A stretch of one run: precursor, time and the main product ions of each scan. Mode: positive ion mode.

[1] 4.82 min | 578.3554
mass = [125.099,261.107,262.112,265.148,269.136,337.105,338.110,339.105,355.237,365.140,366.141,373.222,401.222,479.052,559.321,575.275,575.348,576.326];
y = [12,24,16,10,8,100,14,10,10,21,8,23,17,8,10,10,9,13];

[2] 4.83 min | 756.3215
mass = [156.090,177.055,187.035,191.017,212.125,253.161,283.157,297.876,307.116,337.111,455.214,553.152,616.299,632.191,635.279,695.292,713.091,756.317];
y = [17,17,18,17,19,50,19,17,18,21,19,22,20,17,33,66,19,100];

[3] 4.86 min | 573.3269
mass = [123.083,125.097,189.113,191.110,191.182,193.121,261.108,337.104,338.084,338.112,365.137,369.227,385.217,386.226,413.211,555.305,556.330,557.309];
y = [27,10,9,8,8,11,42,100,10,10,39,11,9,10,14,26,12,8];

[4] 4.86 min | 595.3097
mass = [246.146,249.124,273.074,274.922,276.142,279.160,287.095,307.092,308.100,337.107,361.254,480.270,487.720,592.268,592.402,593.321,593.366,595.310];
y = [7,7,7,8,7,18,7,7,9,23,7,8,10,7,11,19,15,100];

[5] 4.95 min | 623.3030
mass = [121.064,123.042,202.113,209.079,231.045,271.977,311.258,325.251,337.104,435.194,437.215,445.060,522.229,587.380,620.384,621.279,621.420,623.304];
y = [4,3,3,11,4,3,3,3,13,6,4,3,3,3,3,4,20,100];

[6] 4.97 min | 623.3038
mass = [125.095,209.070,215.041,221.167,245.069,289.937,295.201,307.102,307.158,337.108,352.179,393.982,394.853,435.193,621.293,621.332,621.417,623.307];
y = [4,7,5,4,4,4,4,4,5,4,4,4,4,6,4,4,26,100];

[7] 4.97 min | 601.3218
mass = [123.081,125.096,143.108,153.103,189.112,227.125,261.107,267.156,337.096,349.190,365.136,397.229,413.214,414.230,483.231,583.317,584.316,585.331];
y = [25,13,18,13,27,70,17,13,17,13,19,37,49,26,14,100,23,14];

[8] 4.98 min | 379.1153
mass = [99.078,105.039,107.040,119.086,150.032,159.000,163.078,163.115,177.164,195.121,205.068,205.126,223.217,261.149,318.701,338.165,377.229,379.119];
y = [7,14,9,7,7,9,8,7,9,9,11,10,8,7,8,7,27,100];

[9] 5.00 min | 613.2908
mass = [209.037,227.068,227.124,235.079,245.072,263.080,327.231,335.830,355.207,415.290,425.186,426.204,453.177,471.169,610.318,611.315,611.379,613.299];
y = [12,17,20,16,41,51,13,12,13,12,100,20,15,13,13,54,14,86];

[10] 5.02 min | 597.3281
mass = [80.061,98.059,126.024,126.065,133.100,139.074,149.093,205.077,227.118,295.198,335.237,336.092,337.109,409.220,437.224,550.352,595.343,597.323];
y = [5,4,5,5,4,5,5,6,6,5,5,4,6,17,6,4,24,100];

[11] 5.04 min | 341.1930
mass = [81.071,105.031,143.102,163.075,164.079,187.108,199.152,249.110,319.682,323.231,334.022,338.118,339.086,339.115,339.172,339.217,339.248,341.193];
y = [7,19,4,100,6,7,6,5,5,7,6,8,7,20,7,5,9,66];

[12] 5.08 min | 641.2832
mass = [227.064,227.128,245.070,263.082,279.210,281.136,301.094,337.105,397.151,435.212,453.180,454.178,471.202,472.194,638.324,638.407,639.334,641.284];
y = [11,39,20,20,4,5,14,8,5,5,34,6,17,9,5,4,11,100];

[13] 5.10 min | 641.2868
mass = [125.075,167.038,197.021,209.113,227.063,227.125,228.134,231.133,245.070,263.079,297.121,302.098,319.111,337.101,453.175,471.188,639.348,641.293];
y = [12,14,13,12,25,47,16,12,14,12,13,12,12,36,21,15,40,100];

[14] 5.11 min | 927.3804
mass = [247.153,247.930,248.915,250.910,321.925,365.215,391.926,627.280,628.270,747.294,807.338,808.357,867.363,868.375,870.385,923.012,924.016,927.383];
y = [5,9,6,5,5,8,4,6,5,5,7,6,28,8,5,56,22,100];

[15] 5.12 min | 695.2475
mass = [336.221,337.105,338.109,381.132,382.132,538.157];
y = [4,29,5,100,18,4];

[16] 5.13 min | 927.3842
mass = [145.100,199.117,247.153,247.937,305.192,321.930,567.268,627.285,687.305,791.002,792.005,807.338,808.333,867.352,868.368,923.017,924.016,927.383];
y = [5,4,6,6,7,7,8,10,5,4,5,5,5,21,9,51,29,100];

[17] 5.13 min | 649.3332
mass = [335.221,336.221,337.105,338.108];
y = [27,4,100,15];

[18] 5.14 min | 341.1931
mass = [105.031,149.062,162.960,163.076,164.082,166.096,197.111,231.901,245.074,259.175,269.129,285.125,292.959,319.182,329.986,339.111,339.246,341.195];
y = [15,10,8,71,5,5,6,5,5,5,5,5,5,5,5,22,6,100];

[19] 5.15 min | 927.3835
mass = [235.118,247.927,293.167,322.933,365.215,567.252,575.261,627.282,678.977,687.304,747.313,790.997,867.363,868.369,923.009,924.016,925.031,927.385];
y = [6,6,5,6,9,9,5,6,12,14,6,16,21,8,82,43,8,100];

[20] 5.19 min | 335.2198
mass = [105.032,149.062,150.062,151.066,160.105,195.137,199.072,205.020,220.143,229.080,236.118,277.205,278.204,282.168,313.105,332.022,333.204,335.219];
y = [3,5,2,2,1,1,1,1,1,1,1,1,1,1,1,1,7,100];

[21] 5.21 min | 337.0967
mass = [335.219];
y = [100];

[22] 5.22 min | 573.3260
mass = [81.068,125.096,127.113,227.130,237.036,261.113,262.109,275.088,337.105,338.116,343.011,349.241,365.134,385.222,397.223,399.238,557.337,571.329];
y = [8,13,8,31,7,31,8,8,100,9,11,7,9,10,13,10,10,10];

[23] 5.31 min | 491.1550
mass = [105.033,149.060,197.013,215.023,334.097,335.100,475.108];
y = [9,18,6,5,100,10,7];

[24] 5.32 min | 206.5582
mass = [95.048,105.033,124.088,136.969,148.091,150.983,160.993,165.115,166.112,170.004,178.998,182.060,182.976,187.103,195.046,197.009,198.015,204.055];
y = [5,100,5,5,5,10,15,24,7,6,24,6,5,7,16,11,8,7];

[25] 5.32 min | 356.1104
mass = [105.033,149.059,178.997,197.005,215.028,285.061,311.081,312.085,337.238,356.111];
y = [18,100,8,5,5,7,5,5,7,46];

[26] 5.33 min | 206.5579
mass = [77.038,105.033,106.039,132.972,140.072,148.089,151.985,159.007,160.990,165.112,179.000,184.076,195.050,197.013,204.056];
y = [6,100,9,5,4,5,4,5,6,17,13,6,39,29,37];

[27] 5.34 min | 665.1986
mass = [149.060,337.048,337.104,337.206,338.106,351.119,353.080,355.219,373.227];
y = [6,4,100,6,15,6,27,9,18];

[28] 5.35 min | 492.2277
mass = [105.034,149.060,179.000,184.072,197.016,215.022,334.097,335.099,389.098,475.108];
y = [6,21,7,5,5,6,100,12,6,8];

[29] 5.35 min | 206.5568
mass = [78.042,105.035,120.095,123.082,123.116,142.078,148.085,160.991,165.112,166.093,168.997,179.001,187.068,195.046,196.124,197.004,203.113,204.059];
y = [8,100,9,8,8,13,30,12,21,14,21,34,7,44,9,22,15,17];

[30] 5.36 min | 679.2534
mass = [263.236,337.105,338.109,355.276,365.137,366.138];
y = [7,47,10,5,100,23];

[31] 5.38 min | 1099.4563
mass = [167.085,178.089,337.116,391.084,392.096,451.053,471.120,524.604,619.310,679.313,859.400,919.391,979.424,980.413,1039.423,1040.420,1041.443,1099.457];
y = [7,6,5,5,5,7,6,5,5,6,13,6,10,7,11,11,6,100];

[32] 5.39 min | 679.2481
mass = [337.105,338.109,365.136,366.138];
y = [56,11,100,26];

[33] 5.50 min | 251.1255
mass = [105.036,109.102,165.041,185.052,203.066,208.076,221.066,226.948,251.128];
y = [8,5,5,11,5,7,7,7,100];

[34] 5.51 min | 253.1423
mass = [78.908,105.035,133.102,149.100,151.112,163.079,175.157,192.087,208.979,226.077,231.054,232.062,236.211,237.181,246.921,247.046,249.062,253.142];
y = [3,3,2,3,4,5,5,4,3,5,3,3,3,4,4,3,4,100];

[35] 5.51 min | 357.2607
mass = [85.099,101.073,111.077,163.072,183.039,257.186,261.236,279.232,290.167,314.309,319.060,321.126,322.286,334.090,339.251,355.196,355.279,357.263];
y = [6,6,6,12,4,4,7,11,5,5,6,6,5,5,5,5,10,100];

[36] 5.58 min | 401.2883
mass = [90.056,108.946,136.013,138.956,147.042,157.011,189.114,212.021,223.094,244.884,253.139,350.197,363.188,373.177,398.353,399.267,399.319,401.288];
y = [1,1,1,1,1,2,1,2,1,2,1,1,2,1,2,3,3,100];

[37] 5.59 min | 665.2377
mass = [337.106,338.107,351.121,352.126,353.123,663.339];
y = [54,13,100,19,5,5];

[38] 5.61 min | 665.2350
mass = [337.106,338.110,351.121,352.125];
y = [100,26,98,30];

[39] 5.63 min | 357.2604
mass = [105.038,113.058,119.088,122.102,129.095,149.135,154.942,163.075,213.007,224.105,227.138,249.064,339.253,350.862,351.158,355.169,355.268,357.262];
y = [2,1,1,2,1,2,4,12,2,2,2,2,2,1,2,2,3,100];

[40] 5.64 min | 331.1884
mass = [105.029,143.070,148.925,149.060,150.062,163.072,163.107,331.186];
y = [7,4,4,100,6,8,5,52];

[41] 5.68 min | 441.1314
mass = [127.074,159.125,163.077,201.166,206.171,217.194,245.232,253.204,347.017,362.659,381.269,399.062,405.167,405.239,415.247,425.300,439.236,441.130];
y = [7,8,14,7,7,10,7,8,7,9,7,8,7,10,8,10,7,100];

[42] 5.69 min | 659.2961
mass = [289.118,331.188,335.218,337.104,338.111,345.179,346.184,347.182,349.247];
y = [9,20,8,54,7,100,28,6,4];

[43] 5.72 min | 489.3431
mass = [141.087,145.066,149.055,161.136,177.064,185.133,197.129,217.150,245.124,295.229,321.217,387.154,393.216,438.209,474.272,482.147,487.333,489.339];
y = [7,7,6,6,9,7,7,6,6,6,7,6,7,6,7,8,9,100];

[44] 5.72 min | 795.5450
mass = [177.111,291.197,313.178,337.108,369.220,391.206,423.015,424.236,476.088,501.213,511.272,622.362,639.408,792.463,792.504,793.410,793.576,795.550];
y = [7,7,8,9,7,8,9,7,8,8,9,6,8,13,10,10,7,100];

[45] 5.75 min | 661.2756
mass = [105.037,118.050,125.105,273.181,282.183,291.096,337.105,337.176,338.112,347.088,347.162,348.163,527.856,623.443,629.445,657.747,658.362,659.398];
y = [11,11,9,11,12,13,91,9,19,11,100,18,12,9,12,10,11,14];

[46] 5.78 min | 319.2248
mass = [85.102,105.033,149.061,150.061,151.060,191.020,206.843,239.243,240.880,257.881,285.222,299.172,301.206,302.218,317.174,317.202,317.229,319.224];
y = [5,7,13,11,5,8,6,5,5,6,5,6,11,18,5,7,11,100];

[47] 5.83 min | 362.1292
mass = [105.034,163.076,164.080,362.129];
y = [26,100,16,16];

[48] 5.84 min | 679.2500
mass = [337.105,338.110,365.136,366.137];
y = [100,27,59,14];

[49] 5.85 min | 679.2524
mass = [337.104,338.109,365.137,366.139,676.906];
y = [100,18,65,14,4];

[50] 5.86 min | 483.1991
mass = [105.032,169.060,187.111,189.162,199.208,233.081,245.140,263.207,298.170,331.264,339.289,380.006,427.294,429.098,480.306,481.205,481.324,483.204];
y = [10,9,14,11,9,10,14,9,9,9,16,9,10,9,10,23,10,100];

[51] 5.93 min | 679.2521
mass = [337.105,338.108,365.137,366.140];
y = [58,16,100,28];

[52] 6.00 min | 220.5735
mass = [105.034,157.049,163.075,178.998,188.848,197.014,209.029,209.066,215.024,218.069];
y = [100,5,25,10,4,30,5,12,33,7];

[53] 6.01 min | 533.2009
mass = [105.034,163.076,215.023,301.110,362.128,363.132,399.113,503.138,504.141,521.148];
y = [11,16,5,4,100,11,8,16,5,5];

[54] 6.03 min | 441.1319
mass = [101.071,105.032,163.076,164.077];
y = [20,12,100,9];

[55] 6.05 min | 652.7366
mass = [85.100,89.060,121.065,133.086,166.091,177.114,221.139,247.204,254.144,291.234,333.213,337.105,365.141,407.201,646.730,647.061,650.748,652.730];
y = [40,77,22,100,26,41,40,22,27,41,24,38,21,32,25,25,33,43];

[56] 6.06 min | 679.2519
mass = [133.086,337.104,338.107,365.137,366.140];
y = [6,37,7,100,25];

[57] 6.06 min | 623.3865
mass = [89.060,133.087,166.091,177.113,247.207,254.142,291.233,365.137,366.139,367.139,621.396,621.735,623.381];
y = [15,11,5,7,5,4,5,100,22,4,4,4,10];

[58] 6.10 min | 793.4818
mass = [85.101,87.044,89.060,121.065,133.086,175.098,177.112,221.138,243.153,247.207,291.233,782.483,783.481,789.523,790.464,790.999,791.500,793.477];
y = [3,3,9,2,11,3,8,3,3,5,4,3,2,2,4,52,55,100];

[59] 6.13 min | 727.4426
mass = [89.060,121.064,133.086,177.112,221.139,243.151,247.206,265.163,291.233,716.446,716.951,724.959,725.461,727.437];
y = [8,3,12,8,6,3,4,5,5,6,4,62,45,100];

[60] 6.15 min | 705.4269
mass = [89.060,121.066,133.086,177.112,199.127,221.138,243.154,247.205,265.167,291.233,335.260,365.137,694.433,694.933,702.411,702.946,703.449,705.424];
y = [7,2,10,9,2,5,3,3,3,4,2,11,7,4,3,51,39,100];

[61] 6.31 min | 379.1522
mass = [137.057,161.131,164.079,174.090,185.125,187.075,195.098,195.135,201.157,236.141,268.090,296.186,323.252,341.205,377.145,377.256,377.415,379.152];
y = [3,4,3,3,3,4,4,3,4,4,3,3,5,5,3,4,5,100];

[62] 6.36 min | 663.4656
mass = [133.086,163.082,184.075,261.109,323.259,337.105,365.135,366.142,367.138,399.239,542.006,657.411,659.922,660.389,660.516,661.449,661.903,663.465];
y = [3,2,12,3,7,3,30,8,1,2,3,1,2,2,4,20,2,100];

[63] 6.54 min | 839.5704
mass = [89.060,133.087,177.112,818.612,819.581,835.613,836.611,839.571];
y = [1,1,1,1,1,4,2,100];

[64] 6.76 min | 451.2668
mass = [89.059,133.086,147.076,155.098,207.171,229.164,232.122,243.157,247.164,330.795,334.195,351.697,396.207,403.320,431.264,442.302,449.249,451.270];
y = [5,2,2,4,4,5,2,3,2,3,3,2,2,2,2,2,3,100];

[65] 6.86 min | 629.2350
mass = [85.100,89.059,133.084,149.061,189.016,261.109,262.117,311.249,321.322,325.196,337.105,338.106,409.129,415.263,508.205,611.471,627.427,629.234];
y = [8,6,10,6,7,17,5,5,7,5,10,9,18,5,4,10,5,100];

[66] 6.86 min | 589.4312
mass = [85.103,86.104,87.949,97.104,142.953,187.107,209.047,261.168,271.156,291.019,292.722,493.265,569.438,585.032,586.439,586.477,587.408,589.427];
y = [3,2,2,2,4,2,2,2,2,2,2,2,3,2,2,2,6,100];

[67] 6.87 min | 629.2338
mass = [85.100,133.085,149.061,177.115,261.110,262.113,287.083,311.269,325.205,337.105,409.135,410.126,507.194,508.202,611.473,612.474,627.379,629.237];
y = [4,7,4,6,17,3,5,3,5,3,15,5,7,7,7,6,4,100];

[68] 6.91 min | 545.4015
mass = [93.068,149.099,153.095,175.132,227.175,233.074,242.285,270.951,297.189,337.114,355.274,439.347,511.877,542.336,543.318,543.343,543.383,545.403];
y = [1,1,1,3,1,3,1,1,1,2,2,1,1,1,1,2,2,100];

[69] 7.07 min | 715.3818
mass = [337.105,338.108,401.265,402.273];
y = [100,23,14,4];

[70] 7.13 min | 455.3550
mass = [81.038,83.077,97.106,142.965,144.074,145.098,149.134,161.140,177.129,184.133,203.140,227.203,340.215,395.328,403.164,423.359,439.345,453.356];
y = [48,35,43,43,35,44,81,37,47,37,37,40,39,100,39,37,44,84];

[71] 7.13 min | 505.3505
mass = [80.055,81.073,84.045,156.067,159.131,203.015,332.167,333.164,337.112,417.161,417.237,465.336,490.344,502.335,502.385,503.286,503.375,505.347];
y = [6,8,7,9,8,7,6,6,6,7,5,5,5,15,63,12,36,100];

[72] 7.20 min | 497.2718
mass = [85.100,97.027,142.947,192.922,298.203,315.184,353.244,365.191,385.138,441.211,442.216,455.358,494.295,494.568,495.257,495.330,495.563,497.274];
y = [2,1,2,2,1,2,1,4,3,13,2,1,1,7,9,16,5,100];

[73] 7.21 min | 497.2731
mass = [265.257,283.175,300.816,329.095,351.417,365.191,375.050,393.179,441.201,477.317,479.395,481.349,494.568,495.252,495.299,495.335,495.572,497.276];
y = [8,11,8,8,10,18,9,11,15,7,8,7,41,51,14,25,24,100];

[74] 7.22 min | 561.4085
mass = [81.035,87.046,117.093,119.095,137.108,146.113,175.132,204.160,213.050,233.175,251.167,261.150,262.190,308.274,338.113,367.179,559.384,561.412];
y = [6,4,22,6,4,12,14,11,4,17,5,8,5,5,6,6,100,8];

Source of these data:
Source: Homo sapiens
Instrument: maXis
Study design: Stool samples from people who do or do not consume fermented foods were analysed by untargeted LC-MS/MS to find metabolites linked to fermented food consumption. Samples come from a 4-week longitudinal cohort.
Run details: material: feces
Title: Danone fermentation study
